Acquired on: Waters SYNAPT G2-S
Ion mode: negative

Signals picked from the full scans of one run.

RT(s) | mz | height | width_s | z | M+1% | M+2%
759 | 860.535 | 4.2e2 | 17 | - | - | -
759 | 679.456 | 4.0e2 | 45 | 1 | 42 | -
759 | 523.343 | 3.9e2 | 14 | - | - | -
759 | 749.496 | 3.7e2 | 41 | - | - | -
759 | 431.353 | 3.7e2 | 6 | - | - | -
759 | 728.629 | 3.5e2 | 28 | - | - | -
759 | 682.394 | 3.4e2 | 8 | - | - | -
759 | 767.495 | 3.4e2 | 9 | - | - | -
759 | 846.484 | 3.4e2 | 33 | - | - | -
759 | 857.513 | 3.3e2 | 17 | - | - | -
759 | 626.569 | 2.8e2 | 15 | - | - | -
759 | 279.233 | 2.7e2 | 25 | - | - | -
759 | 618.462 | 2.7e2 | 10 | - | - | -
759 | 674.479 | 2.6e2 | 23 | - | - | -
759 | 732.496 | 2.4e2 | 13 | - | - | -
759 | 791.549 | 2.2e2 | 9 | - | - | -
760 | 723.500 | 1.0e3 | 14 | - | - | -
760 | 421.404 | 9.1e2 | 11 | 1 | 30 | -
760 | 732.525 | 6.6e2 | 16 | - | - | -
760 | 822.539 | 4.5e2 | 14 | - | - | -
760 | 773.577 | 3.6e2 | 30 | - | - | -
760 | 761.494 | 3.5e2 | 38 | - | - | -
760 | 816.500 | 3.2e2 | 6 | - | - | -
760 | 860.526 | 3.2e2 | 10 | - | - | -
760 | 813.531 | 2.8e2 | 14 | - | - | -
760 | 321.209 | 2.6e2 | 21 | - | - | -
762 | 799.554 | 7.2e2 | 22 | 1 | 52 | -
762 | 732.517 | 6.7e2 | 20 | - | - | -
762 | 793.551 | 6.1e2 | 10 | - | - | -
762 | 703.497 | 5.7e2 | 5 | 1 | 47 | -
762 | 802.563 | 4.6e2 | 29 | - | - | -
762 | 884.541 | 4.4e2 | 7 | - | - | -
762 | 829.482 | 3.9e2 | 29 | - | - | -
762 | 502.291 | 3.3e2 | 43 | - | - | -
762 | 671.465 | 3.3e2 | 52 | - | - | -
762 | 782.598 | 2.7e2 | 9 | - | - | -
762 | 804.553 | 2.5e2 | 7 | - | - | -
763 | 758.603 | 1.3e3 | 17 | - | - | -
763 | 664.488 | 4.6e2 | 9 | - | - | -
763 | 719.596 | 4.1e2 | 18 | - | - | -
